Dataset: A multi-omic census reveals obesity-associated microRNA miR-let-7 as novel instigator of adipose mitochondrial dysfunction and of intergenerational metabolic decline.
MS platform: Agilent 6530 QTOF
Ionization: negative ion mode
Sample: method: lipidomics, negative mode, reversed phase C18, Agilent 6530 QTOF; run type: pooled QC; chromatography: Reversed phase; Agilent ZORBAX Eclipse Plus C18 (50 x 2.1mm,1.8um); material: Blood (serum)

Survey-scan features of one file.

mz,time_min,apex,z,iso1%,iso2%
253.029,5.32,1.1e3,-,-,-
926.597,5.32,2.5e3,1,40,-
447.343,5.32,2.2e3,-,-,-
873.597,5.32,1.2e3,-,-,-
239.092,5.33,3.2e3,-,-,-
894.571,5.33,1.3e3,-,-,-
221.010,5.34,1.2e3,-,-,-
1650.165,5.35,1.6e3,-,-,-
577.445,5.36,2.2e3,1,43,-
563.429,5.36,1.3e3,1,43,-
897.578,5.36,1.3e3,-,-,-
1674.164,5.36,1.2e3,1,80,55
297.079,5.36,1.2e3,-,-,-
927.566,5.37,1.3e3,-,-,-
743.578,5.37,1.2e3,-,-,-
154.999,5.37,2.4e3,-,-,-
920.566,5.37,1.8e3,1,56,-
1030.597,5.38,2.3e3,1,58,-
644.545,5.38,1.5e3,-,-,-
668.507,5.38,1.2e3,-,-,-
657.543,5.39,2.9e3,-,-,-
742.572,5.39,2.0e3,-,-,-
352.212,5.39,2.0e3,-,-,-
269.092,5.39,1.7e3,-,-,-
1651.168,5.40,1.5e3,1,48,-
1024.581,5.40,1.4e3,-,-,-
708.501,5.40,1.3e3,-,-,-
341.107,5.40,1.2e3,-,-,-
745.526,5.41,2.8e3,-,-,-
101.002,5.41,1.6e3,-,-,-
720.499,5.41,1.4e3,1,67,-
769.556,5.42,1.9e3,-,-,-
225.008,5.42,1.5e3,-,-,-
658.547,5.42,1.4e3,-,-,-
1008.577,5.42,1.3e3,-,-,-
202.035,5.42,1.1e3,-,-,-
896.573,5.42,2.5e3,-,-,-
1000.581,5.42,1.9e3,1,71,-
1627.168,5.42,1.3e3,-,-,-
708.495,5.42,1.2e3,1,59,-
254.217,5.42,1.1e3,-,-,-
291.006,5.44,2.0e3,-,-,-
283.034,5.44,1.7e3,-,-,-
1082.585,5.44,1.3e3,1,52,-
143.990,5.45,2.2e3,-,-,-
1088.599,5.45,1.5e3,1,54,-
469.027,5.45,1.4e3,-,-,-
415.305,5.45,1.4e3,-,-,-
734.510,5.46,2.0e3,-,-,-
912.595,5.46,2.0e3,1,70,-
770.518,5.47,2.3e3,1,50,-
815.625,5.47,2.1e3,-,-,-
511.348,5.47,1.6e3,-,-,-
1602.167,5.48,1.3e3,1,86,53
800.580,5.49,1.7e3,1,54,-
300.010,5.49,1.6e3,-,-,-
746.523,5.50,2.8e3,1,52,-
221.008,5.50,1.3e3,-,-,-
353.204,5.50,1.2e3,-,-,-
156.027,5.51,1.5e3,-,-,-
335.219,5.51,1.6e3,-,-,-
916.593,5.52,1.5e3,-,-,-
212.098,5.53,1.5e3,-,-,-
876.565,5.53,1.1e3,-,-,-
1661.174,5.54,1.7e3,1,63,-
871.536,5.55,3.2e3,-,-,-
825.582,5.55,2.7e3,-,-,-
795.554,5.56,1.8e3,-,-,-
287.992,5.56,1.5e3,-,-,-
765.827,5.56,1.2e3,-,-,-
886.571,5.56,1.2e3,-,-,-
1660.170,5.56,1.7e3,-,-,-
845.584,5.56,1.2e3,-,-,-
802.592,5.57,2.4e3,-,-,-
203.029,5.57,1.8e3,-,-,-
796.548,5.57,1.7e3,1,42,-
841.607,5.58,3.2e3,-,-,-
171.133,5.59,1.8e3,-,-,-
803.609,5.59,1.5e3,-,-,-
186.039,5.59,1.2e3,-,-,-
210.038,5.59,1.1e3,-,-,-
315.077,5.60,1.4e3,-,-,-
768.562,5.60,1.2e3,-,-,-
447.208,5.60,1.1e3,-,-,-
217.164,5.60,1.1e3,-,-,-
165.040,5.61,2.8e3,-,-,-
225.059,5.61,2.2e3,-,-,-
101.000,5.61,1.8e3,-,-,-
292.021,5.61,1.7e3,-,-,-
288.026,5.61,1.3e3,-,-,-
1058.585,5.61,1.9e3,1,62,-
113.070,5.61,1.8e3,-,-,-
363.249,5.61,1.7e3,-,-,-
876.553,5.61,1.5e3,-,-,-
283.029,5.62,2.1e3,-,-,-
922.578,5.62,1.1e3,-,-,-
238.993,5.62,1.1e3,-,-,-
856.603,5.63,2.8e3,-,-,-
202.037,5.63,1.2e3,-,-,-
314.080,5.64,1.9e3,-,-,-
644.528,5.64,1.7e3,-,-,-
1146.602,5.64,1.2e3,1,45,-
291.006,5.65,2.8e3,-,-,-
1064.600,5.65,2.6e3,1,59,30
453.393,5.65,2.1e3,-,-,-
908.598,5.65,1.3e3,1,70,-
464.013,5.65,1.2e3,-,-,-
551.030,5.65,1.1e3,-,-,-
101.004,5.66,2.1e3,-,-,-
545.014,5.66,1.6e3,-,-,-
728.522,5.66,1.4e3,-,-,-
563.464,5.66,1.4e3,1,51,-
1140.588,5.66,1.2e3,1,65,-
373.011,5.66,1.9e3,-,-,-
857.606,5.66,1.4e3,-,-,-
101.001,5.67,2.2e3,-,-,-
113.070,5.67,2.0e3,-,-,-
179.056,5.67,1.8e3,-,-,-
253.030,5.67,1.8e3,-,-,-
209.003,5.67,1.7e3,-,-,-
319.229,5.67,1.2e3,-,-,-
469.027,5.68,2.9e3,-,-,-
248.960,5.68,2.3e3,-,-,-
253.032,5.68,1.7e3,-,-,-
880.601,5.68,1.5e3,-,-,-
415.304,5.68,1.4e3,-,-,-
340.126,5.68,1.3e3,-,-,-
422.129,5.69,1.8e3,-,-,-
116.971,5.69,1.6e3,-,-,-
276.991,5.70,1.5e3,-,-,-
335.032,5.70,1.3e3,-,-,-
781.522,5.70,1.2e3,-,-,-
776.554,5.70,1.2e3,-,-,-
311.167,5.70,1.2e3,-,-,-
297.086,5.70,1.1e3,-,-,-
1482.906,5.71,2.6e3,1,89,41
499.171,5.71,1.3e3,-,-,-
910.524,5.71,2.9e3,1,61,-
341.111,5.71,2.1e3,-,-,-
992.525,5.71,1.9e3,1,52,-
269.245,5.71,1.8e3,-,-,-
388.029,5.71,1.5e3,-,-,-
858.545,5.71,1.4e3,-,-,-
225.005,5.72,2.4e3,-,-,-
780.517,5.72,2.0e3,-,-,-
579.397,5.72,1.7e3,-,-,-
61.988,5.72,1.5e3,-,-,-
822.573,5.72,1.4e3,-,-,-
202.031,5.72,1.2e3,-,-,-
647.455,5.72,1.1e3,-,-,-
747.810,5.72,1.1e3,-,-,-
143.991,5.73,3.3e3,-,-,-
1090.617,5.73,2.4e3,1,53,28
798.533,5.73,1.6e3,-,-,-
223.139,5.73,1.6e3,-,-,-
753.536,5.73,1.2e3,-,-,-
577.445,5.73,1.2e3,1,45,-
456.994,5.73,1.1e3,-,-,-
968.521,5.73,1.1e3,-,-,-
876.610,5.74,3.4e3,1,52,-
572.478,5.74,2.0e3,1,46,44
283.032,5.74,1.9e3,-,-,-
269.090,5.74,1.7e3,-,-,-
650.493,5.74,1.7e3,1,55,-
886.532,5.74,1.6e3,-,-,-
269.087,5.75,1.9e3,-,-,-
788.619,5.75,1.8e3,1,53,-
934.611,5.75,1.4e3,-,-,-
353.208,5.75,1.3e3,-,-,-
1166.598,5.75,1.2e3,1,55,-
778.592,5.75,2.2e3,1,47,-
650.498,5.75,2.0e3,1,46,-
582.510,5.75,1.6e3,1,50,-
171.130,5.75,1.5e3,-,-,-
1084.599,5.76,1.9e3,1,63,-
822.567,5.76,1.7e3,1,53,-
912.573,5.76,1.1e3,-,-,-
582.505,5.77,1.9e3,1,42,-
701.529,5.77,1.6e3,-,-,-
212.095,5.77,1.1e3,-,-,-
155.002,5.78,2.3e3,-,-,-
767.541,5.78,1.9e3,-,-,-
790.545,5.78,1.8e3,-,-,-
171.133,5.78,1.7e3,-,-,-
219.004,5.78,1.4e3,-,-,-
297.080,5.78,1.2e3,-,-,-
806.532,5.79,2.0e3,-,-,-
821.571,5.80,2.0e3,-,-,-
186.038,5.80,1.8e3,-,-,-
904.626,5.81,3.0e3,1,63,37
639.566,5.81,1.6e3,-,-,-
288.007,5.81,1.4e3,-,-,-
653.466,5.82,2.5e3,1,43,-
156.027,5.82,1.3e3,-,-,-
584.510,5.82,1.2e3,1,46,-
929.624,5.85,2.0e3,1,42,-
309.178,5.85,1.6e3,-,-,-
900.612,5.85,1.5e3,-,-,-
221.007,5.85,1.2e3,-,-,-
104.032,5.85,1.1e3,-,-,-
511.350,5.85,1.8e3,1,40,-
753.597,5.85,1.3e3,-,-,-
946.582,5.85,1.3e3,1,53,-
449.148,5.85,1.2e3,-,-,-
210.037,5.85,1.2e3,-,-,-
234.975,5.86,3.2e3,1,16,50
833.605,5.87,2.1e3,1,45,-
812.624,5.87,1.6e3,1,72,-
726.537,5.88,2.8e3,-,-,-
593.437,5.88,1.1e3,-,-,-
802.608,5.88,1.1e3,1,64,-
752.596,5.89,2.0e3,-,-,-
878.602,5.90,1.2e3,-,-,-
1026.596,5.90,2.7e3,1,59,-
135.029,5.90,1.5e3,-,-,-
309.176,5.91,1.3e3,-,-,-
548.439,5.92,1.5e3,-,-,-
775.546,5.94,2.2e3,-,-,-
113.071,5.94,1.5e3,-,-,-
873.618,5.94,1.3e3,-,-,-
335.216,5.95,1.4e3,-,-,-
297.082,5.95,1.3e3,-,-,-
171.134,5.95,1.7e3,-,-,-
195.085,5.95,1.5e3,-,-,-
217.122,5.96,2.0e3,-,-,-
1114.618,5.96,1.9e3,1,55,-
212.098,5.96,1.5e3,-,-,-
736.528,5.96,1.5e3,1,54,35
833.590,5.96,1.2e3,-,-,-
918.622,5.97,2.6e3,1,58,-
154.999,5.97,2.4e3,-,-,-
489.392,5.97,2.3e3,-,-,-
155.003,5.98,1.9e3,-,-,-
579.394,5.98,1.6e3,-,-,-
1108.600,5.98,1.4e3,1,73,-
778.616,5.99,2.4e3,1,66,27
838.640,5.99,2.0e3,1,73,-
283.029,5.99,2.0e3,-,-,-
740.600,5.99,1.7e3,-,-,-
219.003,5.99,1.1e3,-,-,-
800.624,5.99,1.4e3,1,65,-
221.003,5.99,1.2e3,-,-,-
840.590,5.99,1.2e3,-,-,-
365.033,5.99,1.1e3,-,-,-
976.622,6.00,2.8e3,1,54,33
906.552,6.00,2.1e3,-,-,-
288.014,6.00,1.8e3,-,-,-
373.012,6.00,1.4e3,-,-,-
762.540,6.01,1.3e3,-,-,-
369.299,6.02,2.8e3,1,30,-
101.001,6.02,2.0e3,-,-,-
903.606,6.02,1.6e3,1,63,-
622.541,6.02,1.4e3,-,-,-
628.550,6.02,1.3e3,1,45,-
984.605,6.02,1.2e3,1,53,-
988.556,6.02,1.2e3,-,-,-
467.408,6.02,1.2e3,-,-,-
248.960,6.03,2.3e3,-,-,-
874.576,6.03,1.2e3,-,-,-
577.447,6.03,1.1e3,-,-,-
790.766,6.04,1.6e3,1,56,-
340.123,6.04,1.5e3,-,-,-
564.436,6.04,1.4e3,-,-,-
381.296,6.04,1.1e3,-,-,-
637.469,6.04,2.0e3,1,37,-
450.363,6.04,1.2e3,-,-,-
253.141,6.04,1.1e3,-,-,-
1012.553,6.05,2.9e3,1,54,24
760.529,6.05,2.5e3,1,50,-
628.546,6.05,1.1e3,-,-,-
1006.540,6.06,1.2e3,1,60,-
291.197,6.07,2.4e3,-,-,-
770.603,6.07,2.3e3,1,48,-
171.091,6.07,2.1e3,-,-,-
797.589,6.07,1.3e3,-,-,-
1028.610,6.08,2.1e3,1,69,-
924.584,6.08,1.4e3,-,-,-
1189.753,6.08,1.3e3,1,76,43
878.577,6.08,1.3e3,-,-,-
580.525,6.08,1.2e3,-,-,-
256.235,6.09,2.7e3,-,-,-
582.543,6.09,2.2e3,1,41,-
1117.634,6.09,1.5e3,1,42,-
1198.632,6.09,1.3e3,-,-,-
1110.619,6.09,1.3e3,1,70,-
826.632,6.09,1.6e3,1,64,-
1110.614,6.09,1.5e3,1,60,-
393.372,6.10,1.6e3,1,32,-
782.531,6.10,1.1e3,-,-,-
1116.630,6.11,2.1e3,-,-,-
393.370,6.11,1.8e3,1,28,-
798.641,6.11,1.7e3,1,65,-
335.033,6.11,1.6e3,-,-,-
856.618,6.11,1.3e3,-,-,-
900.619,6.11,1.1e3,1,62,-
597.350,6.11,1.1e3,-,-,-
283.033,6.12,2.4e3,-,-,-
217.121,6.12,1.8e3,-,-,-
610.537,6.12,1.6e3,-,-,-
840.626,6.12,1.3e3,-,-,-
966.002,6.12,1.1e3,-,-,-
341.109,6.13,1.5e3,-,-,-
422.132,6.13,1.4e3,-,-,-
240.094,6.13,1.4e3,-,-,-
335.218,6.13,1.3e3,-,-,-
1192.616,6.13,1.2e3,1,76,-
473.571,6.14,1.9e3,-,-,-
551.030,6.14,1.3e3,-,-,-
101.018,6.14,1.1e3,-,-,-
565.445,6.14,2.6e3,1,34,-
925.657,6.14,2.2e3,-,-,-
165.040,6.14,2.1e3,-,-,-
225.060,6.14,1.9e3,-,-,-
562.453,6.14,1.8e3,-,-,-
282.251,6.15,2.0e3,-,-,-
1008.639,6.15,1.2e3,-,-,-
221.007,6.15,1.2e3,-,-,-
202.034,6.15,1.1e3,-,-,-
702.542,6.16,3.0e3,1,38,-
352.212,6.16,2.1e3,-,-,-
817.571,6.16,1.3e3,-,-,-
113.101,6.16,1.1e3,-,-,-
926.630,6.17,2.4e3,1,43,-
940.627,6.17,1.7e3,1,76,34
900.602,6.18,1.6e3,-,-,-
1007.662,6.18,1.2e3,-,-,-
874.567,6.18,1.2e3,-,-,-
101.003,6.19,2.2e3,-,-,-
793.560,6.19,2.2e3,-,-,-
155.003,6.19,2.1e3,-,-,-
906.625,6.19,2.1e3,-,-,-
475.210,6.19,1.6e3,-,-,-
832.587,6.19,1.6e3,-,-,-
225.057,6.19,1.4e3,-,-,-
212.096,6.19,1.2e3,-,-,-
297.079,6.19,1.2e3,-,-,-
1004.613,6.21,2.9e3,-,-,-
822.583,6.21,2.5e3,1,48,49
876.619,6.21,2.3e3,1,54,-
1086.614,6.21,1.9e3,1,75,-
595.540,6.21,1.7e3,-,-,-
300.009,6.21,1.7e3,-,-,-
1168.615,6.21,1.6e3,-,-,-
294.178,6.21,1.6e3,-,-,-
907.626,6.21,1.5e3,1,62,-
157.083,6.21,1.3e3,-,-,-
772.586,6.22,2.7e3,1,49,-
269.090,6.22,2.3e3,-,-,-
852.610,6.22,1.7e3,1,62,-
563.462,6.22,1.3e3,-,-,-
804.628,6.22,1.1e3,-,-,-
904.588,6.22,1.1e3,1,60,-
1034.649,6.23,1.9e3,-,-,-
171.132,6.23,1.6e3,-,-,-
195.084,6.23,1.5e3,-,-,-
828.646,6.23,1.1e3,1,68,-
830.626,6.24,2.2e3,-,-,-
217.121,6.24,1.9e3,-,-,-
1092.631,6.24,2.8e3,1,73,-
1005.616,6.24,1.6e3,-,-,-
884.627,6.24,1.4e3,-,-,-
212.098,6.24,1.3e3,-,-,-
369.300,6.24,1.1e3,-,-,-
1175.635,6.24,1.1e3,-,-,-
952.652,6.25,3.0e3,-,-,-
291.198,6.25,2.2e3,-,-,-
769.560,6.25,2.1e3,1,43,-
951.673,6.26,3.3e3,-,-,-
353.209,6.26,1.4e3,-,-,-
850.599,6.26,1.2e3,-,-,-
1174.634,6.27,1.4e3,-,-,-
219.006,6.28,1.3e3,-,-,-
253.031,6.28,1.7e3,-,-,-
913.655,6.28,1.1e3,-,-,-
463.374,6.29,1.5e3,-,-,-
878.629,6.30,2.4e3,1,79,-
269.244,6.30,2.0e3,-,-,-
241.216,6.30,1.7e3,-,-,-
1033.676,6.30,1.5e3,-,-,-
320.999,6.30,1.3e3,-,-,-
836.621,6.31,1.4e3,1,56,-
1086.618,6.31,1.2e3,-,-,-
796.622,6.31,1.2e3,1,62,-
793.603,6.31,1.1e3,-,-,-
800.623,6.32,1.5e3,1,55,-
138.020,6.32,1.1e3,-,-,-
202.032,6.32,1.1e3,-,-,-
209.004,6.33,2.1e3,-,-,-
155.004,6.33,1.7e3,-,-,-
365.031,6.33,1.4e3,-,-,-
297.085,6.33,1.2e3,-,-,-
936.629,6.33,1.1e3,1,87,-
824.642,6.33,1.7e3,1,46,-
335.034,6.34,1.8e3,-,-,-
786.642,6.34,1.6e3,1,64,-
875.655,6.34,1.2e3,-,-,-
382.375,6.35,2.1e3,-,-,-
340.124,6.35,1.7e3,-,-,-
121.031,6.36,2.1e3,-,-,-
269.093,6.36,1.7e3,-,-,-
